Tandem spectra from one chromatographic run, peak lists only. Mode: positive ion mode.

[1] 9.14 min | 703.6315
105.0705	5
124.9961	5
184.0718	100
185.0815	6
355.3005	5
367.2980	4
384.3252	51
385.3307	25
386.3347	5
401.3500	18
402.3620	10
417.3518	6
418.3492	5
665.5930	15
666.5939	5
682.6025	12
703.6293	32

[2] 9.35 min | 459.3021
147.1150	4
235.0496	70
236.0517	7
291.1136	83
292.1146	19
293.1183	4
347.1758	100
348.1803	24
349.1802	4
403.2438	11

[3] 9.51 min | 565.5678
281.2950	15
282.2788	100
283.2793	23
299.3037	21
300.3074	4
309.3268	23
310.3110	94
311.3129	23
312.3176	5
327.3347	29
328.3385	7
565.5661	6

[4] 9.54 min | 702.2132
184.0723	35
223.0624	58
224.0628	14
225.0470	12
266.9980	13
281.0500	16
285.0087	34
297.0808	11
299.0627	32
300.0627	12
341.0175	19
342.0168	14
355.0698	100
356.0709	40
357.0683	20
359.0287	30
360.0272	17
371.1023	36
372.0958	9
384.3289	11
429.0869	21
430.0901	13

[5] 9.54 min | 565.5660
281.2929	13
282.2780	91
283.2811	20
284.2829	5
284.8157	3
299.3032	22
300.3069	6
309.3264	17
310.3100	100
311.3143	22
312.3192	4
327.3379	23
328.3358	7
565.5638	10

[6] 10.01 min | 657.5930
105.0680	12
117.0666	3
131.0822	4
190.8996	5
355.2986	9
358.3100	100
359.3149	24
360.3203	3
375.3359	21
376.3340	7
384.3238	63
385.3315	12
401.3547	25
402.3561	3
639.5800	23
640.5790	9

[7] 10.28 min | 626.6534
190.9027	5
274.9315	2
284.8136	3
394.9668	2
395.9740	3
415.9723	3
476.9974	5
477.9922	5
478.9888	4
479.9915	3
540.0037	5
541.0068	19
542.0106	5
559.0171	6
560.0179	4
622.0254	5
623.0317	100
624.0338	81
625.0405	8

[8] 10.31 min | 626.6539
190.9007	6
284.8135	3
289.9423	2
331.9538	3
332.9507	2
393.9712	3
394.9737	3
456.9903	3
458.9863	2
475.9936	2
477.0007	2
477.9887	4
478.9905	4
540.0029	4
541.0091	16
542.0073	7
559.0193	5
560.0283	2
622.0280	5
623.0319	100
624.0344	74
625.0367	10

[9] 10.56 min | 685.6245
105.0687	8
145.0972	3
190.8993	9
355.3008	8
384.3254	66
385.3304	17
386.3406	100
387.3471	25
388.3505	4
401.3526	19
402.3560	7
403.3670	20
404.3705	6
667.6150	19
668.6161	7

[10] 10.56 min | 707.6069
190.9017	5
705.5932	2
707.6067	100

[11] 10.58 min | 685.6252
105.0677	8
122.0980	4
178.9003	3
180.8731	5
187.1521	4
190.9000	42
191.9035	4
208.9109	5
290.8268	4
355.2993	12
384.3268	60
385.3306	16
386.3404	100
387.3421	21
401.3549	26
402.3547	4
403.3684	23
667.6158	19
668.6131	15

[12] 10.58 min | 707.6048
90.9753	5
178.9018	5
190.9005	20
705.5904	15
707.6073	100

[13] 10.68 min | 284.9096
115.9624	59
116.9712	21
117.9572	32
148.9601	27
158.9548	18
192.8724	61
194.8678	20
210.8825	100
212.8782	29
215.8876	44
220.8694	63
222.8674	20
228.8918	47
230.8715	99
231.8720	17
232.8661	32
233.8978	49
235.8936	22
238.8784	36
240.8731	17
243.8898	20
251.9084	20

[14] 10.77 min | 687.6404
158.9618	3
188.9028	3
190.9007	37
191.8988	5
208.9122	4
284.8077	4
330.8420	4
685.4242	3
685.6037	3
687.6393	100

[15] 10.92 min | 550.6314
80.9474	5
550.6299	100

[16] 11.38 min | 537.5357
80.9478	3
281.2942	15
282.2781	100
283.2813	22
299.3063	20
300.3076	5
318.7871	5
336.8022	5
363.7838	4
381.7987	4
408.7847	4
426.7997	5
471.7888	3
489.8115	2
537.5303	5

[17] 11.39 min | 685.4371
129.9863	1
158.9613	2
190.8988	1
216.9203	2
685.4366	100

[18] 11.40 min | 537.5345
281.2916	13
282.2786	100
283.2823	20
299.3046	23
300.3064	6
318.7899	4
336.8016	9
363.7912	7
381.7998	6
408.7880	8
426.7990	5
471.7913	7

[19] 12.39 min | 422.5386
58.9583	5
98.9741	13
100.9891	5
112.9906	14
131.0000	100
132.0018	7
149.0111	59
167.0217	15
179.8776	4
207.8767	4
289.9387	8
290.9275	4
291.9308	7
298.9961	6
311.9448	5
331.9552	6
351.9684	5
370.9669	4
377.0070	5
393.9699	17
413.9747	10
415.9695	6

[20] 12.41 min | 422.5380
98.9741	9
112.9890	15
116.9804	4
130.9994	100
132.0017	6
149.0105	48
151.0104	4
167.0202	8
239.8465	4
269.9355	7
279.9792	4
289.9210	4
291.9337	7
317.9967	4
331.9531	6
333.9464	4
377.0166	4
393.9658	7
413.9806	7
415.9727	4

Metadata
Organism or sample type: Mus musculus
Instrument: maXis
Study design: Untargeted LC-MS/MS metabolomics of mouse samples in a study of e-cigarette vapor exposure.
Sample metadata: method: C18 reversed-phase UHPLC, positive mode, maXis Impact; extract: methanol
Dataset: SEED - - E-cig
MassIVE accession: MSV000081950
